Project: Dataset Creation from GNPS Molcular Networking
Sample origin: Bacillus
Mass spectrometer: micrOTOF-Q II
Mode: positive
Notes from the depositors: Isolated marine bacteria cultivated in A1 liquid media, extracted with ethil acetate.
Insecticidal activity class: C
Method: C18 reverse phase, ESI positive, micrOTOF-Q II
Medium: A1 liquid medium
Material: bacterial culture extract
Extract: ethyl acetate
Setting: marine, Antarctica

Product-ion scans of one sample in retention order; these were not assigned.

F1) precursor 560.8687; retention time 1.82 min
ProductMz	INTENSITY %
158.9661	41
256.1738	46
288.9052	100
354.9187	30
356.9147	41
406.8417	33
423.3484	31
424.8995	72
426.7935	41
540.9023	31

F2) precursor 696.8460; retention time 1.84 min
ProductMz	INTENSITY %
288.9221	87
294.9324	21
356.9081	72
362.9685	20
424.8892	100
425.1426	23
425.8855	34
455.1826	23
517.9607	21
560.8882	25

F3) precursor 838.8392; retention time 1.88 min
ProductMz	INTENSITY %
297.9930	20
363.9469	13
430.9086	100
431.9163	50
455.9582	16
472.9252	13
498.8978	15
499.9005	16
644.9975	14
795.1219	14

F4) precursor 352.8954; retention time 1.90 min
ProductMz	INTENSITY %
138.0609	34
267.0629	29
285.0983	20
311.0534	36
313.0233	22
315.0288	11
329.0659	100
329.2650	31
350.7160	17
351.1614	32

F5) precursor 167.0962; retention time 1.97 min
ProductMz	INTENSITY %
96.0461	68
107.0415	36
108.0633	33
115.0495	28
117.0549	23
120.0781	33
122.0680	100
123.0716	35
136.1033	32
139.0935	41

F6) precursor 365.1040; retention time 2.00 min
ProductMz	INTENSITY %
96.0385	52
110.0663	81
112.0514	100
118.0852	45
123.0716	61
274.1648	60
302.1429	57
346.1725	57
348.1541	95
363.1616	61

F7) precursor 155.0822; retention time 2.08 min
ProductMz	INTENSITY %
99.0903	33
104.0666	15
107.0505	32
108.0684	33
109.0690	42
110.0335	100
114.0610	40
118.0604	28
123.0658	31
136.0712	94

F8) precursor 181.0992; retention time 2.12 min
ProductMz	INTENSITY %
92.0489	42
93.0558	46
95.0253	39
95.0673	49
107.0651	48
110.0704	53
112.0724	44
122.0672	100
125.0985	51
138.0642	51

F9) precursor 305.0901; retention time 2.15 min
ProductMz	INTENSITY %
108.0417	28
110.0338	100
111.0435	6
121.0447	6
122.0644	7
124.0702	6
154.0233	17
277.1118	39
278.1126	24
303.1376	8

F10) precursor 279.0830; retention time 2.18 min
ProductMz	INTENSITY %
107.0468	6
108.0479	6
109.0424	9
110.0320	100
111.0326	7
121.0483	15
127.0540	18
136.0072	7
153.0390	15
154.0235	18

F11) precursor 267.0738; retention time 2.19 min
ProductMz	INTENSITY %
107.0439	12
108.0525	15
110.0521	15
119.0310	31
122.0686	12
126.0639	15
128.0602	12
136.0597	100
137.0496	28
150.0741	13

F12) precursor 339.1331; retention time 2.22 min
ProductMz	INTENSITY %
110.0531	41
110.9743	63
117.0658	97
143.0758	56
144.0846	100
145.0956	45
256.1229	45
263.9882	43
275.1261	54
321.1216	42

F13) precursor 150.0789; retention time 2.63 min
ProductMz	INTENSITY %
94.0355	39
106.0422	9
108.0457	100
109.0515	21
119.0359	17
123.0633	34
133.0458	22
135.0696	13
148.0603	9
150.0795	65

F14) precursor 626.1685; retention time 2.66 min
ProductMz	INTENSITY %
125.0794	5
136.0132	5
153.0441	100
154.0330	10
302.0283	6
305.0734	56
306.0733	23
307.9945	4
357.0142	5
425.3748	5

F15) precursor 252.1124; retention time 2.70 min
ProductMz	INTENSITY %
94.0364	15
109.0478	24
110.0589	27
115.9531	8
117.0569	11
119.0346	71
120.0333	9
123.0925	4
136.0618	100
137.0461	36

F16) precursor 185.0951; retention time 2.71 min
ProductMz	INTENSITY %
93.0238	11
97.9608	25
107.0568	47
114.0953	33
116.1000	17
118.9628	45
121.0801	31
123.0658	100
126.0470	75
127.0493	26

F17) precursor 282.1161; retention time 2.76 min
ProductMz	INTENSITY %
106.0599	20
108.0630	24
109.0489	33
110.0329	54
133.0493	100
150.0755	56
152.0561	36
153.0358	29
167.0362	18
282.1177	52

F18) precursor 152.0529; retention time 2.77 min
ProductMz	INTENSITY %
68.0564	6
76.0766	2
93.0058	14
93.0440	19
96.0476	18
106.0638	15
110.0340	100
111.1004	8
128.0379	19

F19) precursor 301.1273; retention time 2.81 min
ProductMz	INTENSITY %
98.9532	9
102.9389	10
104.0589	10
107.0650	9
110.0652	30
151.0553	11
183.0172	10
269.0885	10
282.0355	16
301.1279	100

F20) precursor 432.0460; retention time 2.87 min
ProductMz	INTENSITY %
109.0490	8
305.0083	9
306.0126	17
307.0146	100
308.0182	11
309.0092	8
341.1320	6
348.0440	22
350.0376	8
404.0540	6

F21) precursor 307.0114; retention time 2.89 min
ProductMz	INTENSITY %
91.0578	75
95.0553	71
102.0887	92
110.0593	87
148.0785	100
164.0781	79
270.1162	77
271.2019	69
291.0886	74
292.1111	79

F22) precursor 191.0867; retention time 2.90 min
ProductMz	INTENSITY %
104.0435	24
110.0268	25
117.0543	72
118.0551	44
119.0560	100
120.0525	38
130.0612	37
147.0540	39
148.0564	34
173.0721	33

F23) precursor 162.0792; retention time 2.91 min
ProductMz	INTENSITY %
91.0170	29
94.0372	65
102.0489	91
108.0549	40
119.0370	47
120.0644	77
121.0490	100
123.0600	35
134.9761	29
144.9988	32

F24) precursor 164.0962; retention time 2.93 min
ProductMz	INTENSITY %
94.0379	60
105.0497	21
106.0636	21
108.0592	42
114.9851	20
119.0360	20
120.0393	26
121.0510	100
122.0534	76
148.0652	21

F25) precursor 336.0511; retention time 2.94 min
ProductMz	INTENSITY %
91.0476	52
106.1159	37
135.9513	38
250.0818	53
255.9633	45
264.0869	37
291.0439	100
292.9785	37
295.0613	38
325.0837	36

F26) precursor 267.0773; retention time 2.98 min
ProductMz	INTENSITY %
98.9771	100
107.0433	96
108.0422	71
108.9057	58
110.0246	60
125.9533	53
136.0716	62
150.0913	47
173.9965	46
265.0483	47

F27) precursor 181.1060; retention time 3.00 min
ProductMz	INTENSITY %
94.0579	15
97.9645	53
109.0313	17
110.0192	16
120.0369	12
127.0456	100
131.9747	24
144.9854	25
150.1252	14
164.0614	9

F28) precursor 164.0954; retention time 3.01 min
ProductMz	INTENSITY %
94.0382	35
96.0585	24
107.0376	28
108.0480	34
119.0422	15
120.0397	100
121.0531	63
122.0510	64
123.0642	16
164.0940	79

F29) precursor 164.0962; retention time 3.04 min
ProductMz	INTENSITY %
93.0311	23
94.0366	43
96.0475	21
105.0657	15
107.0395	11
108.0431	39
109.0255	15
120.0443	42
121.0474	100
164.0977	65

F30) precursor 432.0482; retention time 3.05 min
ProductMz	INTENSITY %
238.1181	7
280.0698	7
299.1015	10
305.0254	7
307.0117	100
308.0068	12
324.0068	14
325.0201	9
348.0420	10
358.9633	9

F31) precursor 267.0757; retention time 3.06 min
ProductMz	INTENSITY %
100.0682	80
101.0518	100
107.0854	78
109.0302	88
123.0653	69
133.0569	74
134.9463	67
136.0637	100
137.0438	74
150.0604	73

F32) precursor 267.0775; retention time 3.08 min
ProductMz	INTENSITY %
93.0495	80
108.0515	87
109.0563	78
110.0342	96
112.0331	91
122.0685	67
139.9789	64
158.0043	73
180.9852	75
265.1925	100

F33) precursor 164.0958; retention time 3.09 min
ProductMz	INTENSITY %
93.0283	21
94.0393	38
96.0461	15
108.0426	33
119.0276	18
120.0426	59
121.0489	100
122.0516	23
162.0857	17
164.0948	63

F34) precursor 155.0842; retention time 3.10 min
ProductMz	INTENSITY %
95.0808	22
96.0595	19
98.0548	30
98.9585	14
99.0849	58
108.9607	22
110.0843	29
111.1060	23
127.0841	100
128.0905	27

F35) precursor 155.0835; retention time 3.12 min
ProductMz	INTENSITY %
54.8985	5
82.0171	6
98.0538	31
99.0850	100
107.0579	35
108.0585	62
111.0469	15
127.0906	60
128.0981	11

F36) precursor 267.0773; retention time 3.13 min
ProductMz	INTENSITY %
94.0405	37
97.9670	50
105.0643	35
113.0189	54
128.0408	34
133.9450	52
136.0700	37
139.0611	33
265.1206	33
267.0779	100

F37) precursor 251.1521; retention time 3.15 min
ProductMz	INTENSITY %
91.0507	7
93.0406	22
107.0576	14
108.0745	7
109.0390	15
110.0714	100
111.0935	6
120.0406	15
127.0492	39
251.1526	8

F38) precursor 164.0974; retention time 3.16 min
ProductMz	INTENSITY %
93.0318	28
94.0366	63
107.0418	20
108.0513	36
109.0285	19
119.0323	25
120.0426	100
121.0486	89
122.0543	33
123.0637	17

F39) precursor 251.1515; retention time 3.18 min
ProductMz	INTENSITY %
93.0409	26
95.0571	5
106.0609	10
108.0767	7
110.0712	100
115.0363	6
151.0437	7
164.1038	6
249.1273	9
251.1475	23

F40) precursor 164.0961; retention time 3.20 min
ProductMz	INTENSITY %
93.0293	43
94.0338	53
107.0343	29
108.0473	78
119.0391	31
120.0447	92
121.0466	100
122.0583	39
149.0672	28
164.0954	67

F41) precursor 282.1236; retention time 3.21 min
ProductMz	INTENSITY %
94.0348	49
97.0614	26
97.9874	25
113.0706	23
119.0457	29
136.0561	100
137.0599	31
150.0697	44
265.2298	23
280.1426	46

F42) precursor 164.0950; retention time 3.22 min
ProductMz	INTENSITY %
93.0296	31
94.0368	41
105.0408	18
107.0344	43
108.0437	39
119.0376	33
120.0385	75
121.0517	56
122.0656	21
164.0962	100

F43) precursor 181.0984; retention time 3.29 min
ProductMz	INTENSITY %
95.9941	68
97.0790	37
98.9127	35
107.0592	58
108.0769	100
115.0511	39
120.0544	55
122.0558	43
125.0670	88
146.0765	43

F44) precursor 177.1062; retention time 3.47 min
ProductMz	INTENSITY %
104.0472	56
105.0560	31
107.0581	29
113.0474	28
115.0516	45
117.0542	39
118.0602	100
130.0671	45
142.0787	39
160.0852	34

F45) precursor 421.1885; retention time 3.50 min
ProductMz	INTENSITY %
115.0542	20
117.0545	28
118.0637	22
130.0641	20
132.0723	100
142.0659	14
144.0507	11
160.0754	59
177.1114	22
279.1024	10

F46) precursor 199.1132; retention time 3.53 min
ProductMz	INTENSITY %
95.0667	17
98.0545	28
99.0566	23
107.0632	24
108.0697	53
109.0754	39
121.0728	16
125.0898	53
153.1014	100
154.1033	21

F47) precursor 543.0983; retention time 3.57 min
ProductMz	INTENSITY %
279.0522	38
282.1400	43
295.0628	50
296.0722	48
297.0816	46
297.1409	51
299.1027	63
300.1317	42
317.0219	100
386.0606	48

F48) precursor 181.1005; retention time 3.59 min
ProductMz	INTENSITY %
95.0588	43
97.0661	28
98.0609	46
111.0198	47
119.0583	49
119.0933	50
120.0784	40
121.0751	33
125.0695	100
135.0482	44

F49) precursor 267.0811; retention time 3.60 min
ProductMz	INTENSITY %
97.0391	22
97.9273	22
107.0421	19
109.0641	22
114.9914	18
117.0535	17
150.0844	24
151.0770	20
265.1311	21
267.0824	100

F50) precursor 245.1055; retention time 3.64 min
ProductMz	INTENSITY %
98.0563	18
108.0551	2
109.0713	4
120.0723	2
125.0697	100
126.0728	6
127.0479	4
153.0971	3
181.0981	24
182.0948	4

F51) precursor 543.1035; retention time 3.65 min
ProductMz	INTENSITY %
267.0878	13
298.1265	11
299.0184	13
300.0256	10
317.0175	30
335.0101	10
340.0304	22
351.9954	14
479.1094	11
543.1017	100

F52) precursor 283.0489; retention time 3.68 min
ProductMz	INTENSITY %
94.0690	36
96.0416	68
107.0483	33
109.0253	41
144.0435	41
149.0286	37
150.0701	100
151.0797	32
181.1570	35
194.0880	40

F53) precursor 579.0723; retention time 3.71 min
ProductMz	INTENSITY %
317.0172	32
333.9948	41
334.9964	100
336.0024	34
336.9893	26
351.9945	26
376.0154	54
542.1209	27
543.1063	100
544.1001	27

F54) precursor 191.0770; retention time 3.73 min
ProductMz	INTENSITY %
89.0280	41
102.0453	81
103.0621	95
104.0566	94
107.0553	73
115.0606	66
116.0577	53
117.0677	68
121.0282	100
131.0385	57

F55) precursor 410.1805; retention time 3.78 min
ProductMz	INTENSITY %
113.0601	17
121.0795	16
125.0763	53
149.0636	16
181.1000	25
265.1118	22
267.0694	68
274.0502	100
276.0336	28
408.2314	62

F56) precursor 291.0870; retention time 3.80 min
ProductMz	INTENSITY %
95.0538	100
98.0600	44
103.0575	61
104.0484	48
107.0538	53
121.0823	40
131.0652	47
131.9672	39
150.0748	41
265.1793	51

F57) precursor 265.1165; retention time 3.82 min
ProductMz	INTENSITY %
96.0557	7
97.0200	5
100.0708	8
101.0695	5
105.0654	8
107.0520	30
113.0690	6
120.0438	6
124.0750	100
265.1125	17

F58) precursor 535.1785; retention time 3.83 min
ProductMz	INTENSITY %
126.0248	3
267.0767	59
269.0747	7
291.0898	100
292.0989	11
293.0899	7
375.0497	5
388.1962	3
406.0683	4
532.1770	5

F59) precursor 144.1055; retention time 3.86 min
ProductMz	INTENSITY %
98.0166	19
99.0189	15
102.0895	20
112.0231	61
112.9101	5
113.0270	100
114.0330	17
126.0363	41
127.0660	16

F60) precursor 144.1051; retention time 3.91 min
ProductMz	INTENSITY %
49.0636	11
65.0381	5
103.0429	12
112.0171	10
113.0304	100
115.0061	11
126.0355	24

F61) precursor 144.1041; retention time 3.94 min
ProductMz	INTENSITY %
89.0307	20
99.0237	23
99.9788	7
112.0208	31
112.9560	8
113.0294	100
114.0313	29
115.0492	18
126.0153	5
126.0616	8

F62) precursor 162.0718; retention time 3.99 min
ProductMz	INTENSITY %
93.0602	18
95.0651	27
103.0210	6
105.0668	34
120.0553	100

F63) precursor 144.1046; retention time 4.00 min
ProductMz	INTENSITY %
85.0611	10
98.0013	13
112.0348	35
113.0288	100
113.1348	7
115.0203	13
128.0330	9
133.9310	6

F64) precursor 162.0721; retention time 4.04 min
ProductMz	INTENSITY %
93.0421	29
105.0673	22
117.8907	4
118.0550	5
119.9546	7
120.0542	100
120.9750	12
121.0609	11
144.0559	11
160.0826	11

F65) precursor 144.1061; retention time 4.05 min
ProductMz	INTENSITY %
84.0761	12
97.0030	10
112.0171	31
113.0273	100
113.1056	4
126.0336	19
126.0944	8
128.0291	14

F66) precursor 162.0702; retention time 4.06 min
ProductMz	INTENSITY %
90.0287	27
93.0437	25
94.0538	22
97.0556	23
102.0412	23
108.0410	32
120.0515	100
121.0623	88
122.0631	20
130.0570	25

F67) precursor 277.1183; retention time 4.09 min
ProductMz	INTENSITY %
98.0546	16
107.0483	100
108.0661	16
113.1006	10
115.0506	13
128.0440	13
130.0976	14
149.0198	16
257.0658	14
277.1146	41

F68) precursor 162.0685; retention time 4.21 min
ProductMz	INTENSITY %
93.0388	24
94.0484	11
102.0884	5
118.0374	16
119.9600	2
120.0563	100
121.0623	12
144.0500	6

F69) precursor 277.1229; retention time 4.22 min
ProductMz	INTENSITY %
90.1017	25
91.0511	26
94.0452	14
97.0438	13
107.0442	100
108.0616	17
119.0540	19
137.0421	15
144.9503	14
275.1013	14

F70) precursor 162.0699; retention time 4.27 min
ProductMz	INTENSITY %
91.0183	4
93.0434	18
94.0380	6
103.0235	3
117.0427	4
118.0507	7
120.0536	100
121.0570	15
123.0676	3
148.9795	3

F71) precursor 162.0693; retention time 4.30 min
ProductMz	INTENSITY %
93.0416	21
94.0405	2
102.0498	3
103.0371	4
117.0503	2
118.0407	6
120.0550	100
121.0554	12
144.0530	3
162.0722	8

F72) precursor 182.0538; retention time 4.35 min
ProductMz	INTENSITY %
93.0648	58
97.9715	34
107.0356	69
109.0573	100
110.0591	54
111.0559	49
113.9683	94
119.0591	47
123.0866	56
134.0599	38

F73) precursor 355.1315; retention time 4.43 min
ProductMz	INTENSITY %
98.0569	91
105.0636	100
106.0655	83
122.0940	81
277.0193	73
290.1078	91
293.0042	81
301.1052	71
315.0984	100
316.9826	73

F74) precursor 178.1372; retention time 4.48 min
ProductMz	INTENSITY %
89.0336	60
97.0702	49
104.0513	56
105.0616	86
106.0590	54
108.0956	56
109.0712	100
130.0560	56
161.1068	53
178.1373	77

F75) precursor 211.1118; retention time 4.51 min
ProductMz	INTENSITY %
95.0532	31
96.0799	37
98.0569	100
107.0063	21
113.0616	37
114.0921	53
115.0494	67
116.0589	30
133.0794	22
141.0996	24

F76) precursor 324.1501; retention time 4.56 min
ProductMz	INTENSITY %
108.0452	4
110.0732	19
122.0720	7
123.0764	5
130.0609	37
279.1210	5
289.1017	7
306.1285	12
307.1345	7
324.1460	100

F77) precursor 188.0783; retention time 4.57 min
ProductMz	INTENSITY %
94.0632	21
97.0067	39
99.0241	52
106.0616	100
107.0758	36
138.0383	15
139.0441	16
140.0525	25
152.0508	15
170.0779	22

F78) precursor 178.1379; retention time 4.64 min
ProductMz	INTENSITY %
91.0513	36
93.0380	23
106.0634	35
108.0804	68
109.0714	100
117.0596	45
120.0600	35
121.0700	33
135.0941	34
136.0592	31

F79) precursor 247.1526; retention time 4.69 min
ProductMz	INTENSITY %
104.0465	34
105.0620	13
115.0540	68
116.0489	23
117.0572	100
118.0602	27
130.0683	14
132.0490	55
160.0734	20
229.1342	16

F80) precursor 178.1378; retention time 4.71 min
ProductMz	INTENSITY %
93.0543	20
106.0635	44
108.0737	47
109.0785	56
121.0763	32
122.0841	21
135.0858	24
136.0867	17
137.1018	19
178.1351	100

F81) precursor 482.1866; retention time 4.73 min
ProductMz	INTENSITY %
270.0352	39
274.0296	23
308.0414	24
366.1035	33
382.0923	25
412.1388	100
413.1493	50
435.1578	24
438.1576	27
439.1552	55

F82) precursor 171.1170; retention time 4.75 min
ProductMz	INTENSITY %
96.0777	61
98.0909	21
100.0713	43
102.0376	54
107.0744	42
113.0205	37
124.0662	28
125.9657	35
126.0366	100
154.0599	38

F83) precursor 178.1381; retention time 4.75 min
ProductMz	INTENSITY %
93.0578	21
104.0495	24
106.0709	24
107.0658	34
108.0773	60
109.0772	68
120.0742	33
121.0726	53
135.0927	26
178.1349	100

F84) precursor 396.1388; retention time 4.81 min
ProductMz	INTENSITY %
111.0312	22
137.0277	100
261.9908	23
272.0882	30
294.0677	26
308.0356	28
315.0540	35
316.0859	27
341.1387	33
342.0616	24

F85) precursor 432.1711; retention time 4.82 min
ProductMz	INTENSITY %
109.0755	7
123.0751	47
284.1648	7
285.0840	9
302.1104	73
303.1102	7
346.0774	7
360.0486	7
414.1700	35
432.1679	100

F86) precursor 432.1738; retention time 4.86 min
ProductMz	INTENSITY %
123.0751	50
130.0852	5
285.0971	6
302.1125	80
303.1147	11
304.1127	6
384.1301	8
414.1586	19
415.1688	8
432.1724	100

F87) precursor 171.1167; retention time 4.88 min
ProductMz	INTENSITY %
95.0454	17
96.0823	37
98.0990	100
99.0896	29
102.0405	29
104.0427	25
115.0293	37
126.0333	29
126.0997	36

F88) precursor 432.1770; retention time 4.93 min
ProductMz	INTENSITY %
108.0514	10
123.0790	41
285.0836	9
301.8961	5
302.1105	89
303.1131	15
304.1010	12
312.1017	5
414.1590	18
432.1766	100

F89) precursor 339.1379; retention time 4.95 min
ProductMz	INTENSITY %
97.0248	43
117.0663	91
127.0539	55
144.0821	100
156.0915	44
249.1169	44
273.1225	60
304.1051	42
321.1328	61
337.1592	43

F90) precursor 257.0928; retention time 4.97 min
ProductMz	INTENSITY %
96.0701	100
100.0764	66
103.0674	73
108.0401	54
109.0711	84
111.0513	99
116.0651	80
117.0698	67
127.0560	56
131.0577	64

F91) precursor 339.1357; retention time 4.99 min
ProductMz	INTENSITY %
108.0534	30
112.0282	33
115.0496	50
117.0680	45
130.0394	33
143.0707	32
144.0821	100
303.1144	34
320.1224	30
321.1323	54

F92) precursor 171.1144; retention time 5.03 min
ProductMz	INTENSITY %
54.0819	11
96.0752	24
97.0605	100
98.0930	72
99.0960	47
104.0574	12
113.0382	24
123.9432	11
125.0354	35
130.0588	35

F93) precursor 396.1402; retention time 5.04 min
ProductMz	INTENSITY %
76.0141	20
101.0173	20
108.0395	19
137.0247	100
147.0902	25
277.0777	21
303.0687	19
308.1264	28
378.1326	96
379.1281	33

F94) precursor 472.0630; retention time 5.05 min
ProductMz	INTENSITY %
116.0010	11
130.0327	14
263.0027	10
296.9789	12
299.0988	10
381.0313	47
384.0610	11
391.0665	14
412.1403	12
472.0641	100

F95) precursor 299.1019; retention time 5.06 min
ProductMz	INTENSITY %
99.0437	40
108.0568	42
111.0521	55
112.0204	44
265.1000	39
272.1758	40
272.9940	45
279.1143	40
281.1423	47
297.1501	100

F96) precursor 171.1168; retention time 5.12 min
ProductMz	INTENSITY %
95.0495	28
97.0562	68
98.0939	100
99.0934	23
103.0632	25
109.0570	18
110.0792	24
113.0768	23
114.0907	84
126.0858	51

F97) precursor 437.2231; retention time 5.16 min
ProductMz	INTENSITY %
111.0442	4
115.0544	7
117.0667	14
130.0884	6
144.0814	100
161.1058	8
267.9169	3
277.1245	16
287.0308	3
336.9991	3

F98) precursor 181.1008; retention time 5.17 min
ProductMz	INTENSITY %
93.0689	23
94.0588	41
96.0691	45
97.9584	34
102.0447	47
103.0484	53
104.0531	24
107.0613	50
121.0691	100
133.0848	23

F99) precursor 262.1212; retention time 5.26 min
ProductMz	INTENSITY %
91.0517	28
98.0547	10
103.0550	15
107.0480	100
108.0525	16
117.0579	6
123.0790	23
130.0669	12
136.0749	10
260.1357	13

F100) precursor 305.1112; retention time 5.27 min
ProductMz	INTENSITY %
115.0513	9
117.0709	21
122.0691	9
123.0776	15
144.0821	29
146.0573	13
277.1113	23
278.1052	11
288.1441	7
305.1106	100

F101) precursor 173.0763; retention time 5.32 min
ProductMz	INTENSITY %
91.0547	10
98.0612	12
102.0462	100
103.0476	24
104.0439	10
112.0181	11
113.0212	10
129.0538	63
130.0640	31
133.0414	10

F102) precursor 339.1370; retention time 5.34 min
ProductMz	INTENSITY %
98.0515	8
115.0449	7
117.0655	35
130.0665	7
143.0735	9
144.0799	100
303.1133	8
321.1256	13
322.1385	7
339.1419	44

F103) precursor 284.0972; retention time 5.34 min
ProductMz	INTENSITY %
109.0694	26
115.0590	45
130.0641	68
131.0626	25
143.0908	25
254.1478	32
265.1055	100
266.0851	31
267.1304	32
273.0641	25

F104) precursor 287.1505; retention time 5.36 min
ProductMz	INTENSITY %
91.0522	4
101.0362	4
103.0505	12
105.0672	4
121.0772	8
139.0950	7
144.1115	5
253.0995	8
271.1172	11
287.1492	100

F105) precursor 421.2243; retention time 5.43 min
ProductMz	INTENSITY %
117.0670	13
143.0746	4
144.0808	100
145.0828	11
161.1100	6
261.1231	4

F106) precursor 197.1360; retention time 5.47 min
ProductMz	INTENSITY %
95.0628	62
97.0783	43
98.0537	82
104.0286	48
107.0617	100
108.0535	55
109.8738	55
113.0954	45
123.0929	47
135.1135	44

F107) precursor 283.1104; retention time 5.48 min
ProductMz	INTENSITY %
115.0561	29
118.0601	21
129.0564	27
130.0759	30
142.0677	28
157.1036	27
158.0661	26
265.1111	49
281.1004	49
283.1085	100

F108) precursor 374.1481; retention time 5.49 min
ProductMz	INTENSITY %
114.0549	13
117.0700	26
127.0507	14
144.0822	100
145.0745	15
286.0988	13
310.1460	14
355.1105	26
372.1593	29
374.1430	40

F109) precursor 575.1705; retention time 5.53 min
ProductMz	INTENSITY %
283.1140	37
315.1045	71
316.1488	25
318.0593	28
333.0580	100
356.0686	47
387.2251	26
415.2197	52
573.2628	26
575.1622	37

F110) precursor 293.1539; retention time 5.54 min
ProductMz	INTENSITY %
109.0687	16
117.0673	100
118.0636	41
129.0644	16
132.0556	16
143.0793	20
144.0778	72
273.1229	16
275.1408	40
276.1471	39

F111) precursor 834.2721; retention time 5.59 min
ProductMz	INTENSITY %
315.0493	16
333.0545	62
334.0562	27
351.0208	16
356.0715	40
574.1513	19
575.1570	100
576.1573	69
577.1373	23
592.1779	15

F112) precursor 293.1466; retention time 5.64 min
ProductMz	INTENSITY %
103.0528	48
105.0654	33
115.0554	70
117.0632	97
121.0307	25
132.0713	29
143.0690	42
144.0813	100
291.1354	30
293.1445	71

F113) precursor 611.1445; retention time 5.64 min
ProductMz	INTENSITY %
333.0637	37
349.1190	100
350.1186	43
351.0205	82
351.1149	48
353.0258	32
354.1678	32
356.0774	41
390.1336	32
392.0608	32

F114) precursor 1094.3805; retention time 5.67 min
ProductMz	INTENSITY %
333.0543	14
467.1089	8
574.1433	9
575.1620	100
576.1629	32
834.2626	26
835.2774	24
836.2887	12
852.2783	35
853.2706	14

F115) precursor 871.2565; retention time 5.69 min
ProductMz	INTENSITY %
333.0472	36
334.0559	23
351.0127	59
352.0239	19
353.0163	100
393.0532	22
394.0549	34
497.8007	12
612.1418	34
613.1328	53

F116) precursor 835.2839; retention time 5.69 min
ProductMz	INTENSITY %
108.0486	34
333.0513	77
351.0114	39
397.0909	34
422.0898	36
463.0977	37
575.1566	36
576.1575	64
577.1921	100
718.4460	36

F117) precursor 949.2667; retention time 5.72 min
ProductMz	INTENSITY %
316.0521	49
335.0500	84
356.0662	43
357.0792	34
429.0349	100
431.0430	63
576.1638	81
577.1596	50
579.1610	32
690.1572	42

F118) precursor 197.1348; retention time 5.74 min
ProductMz	INTENSITY %
97.0342	48
98.0500	43
99.0528	17
100.0756	100
107.0532	28
112.0202	18
124.1084	52
137.0721	24
141.1370	27
197.1337	52
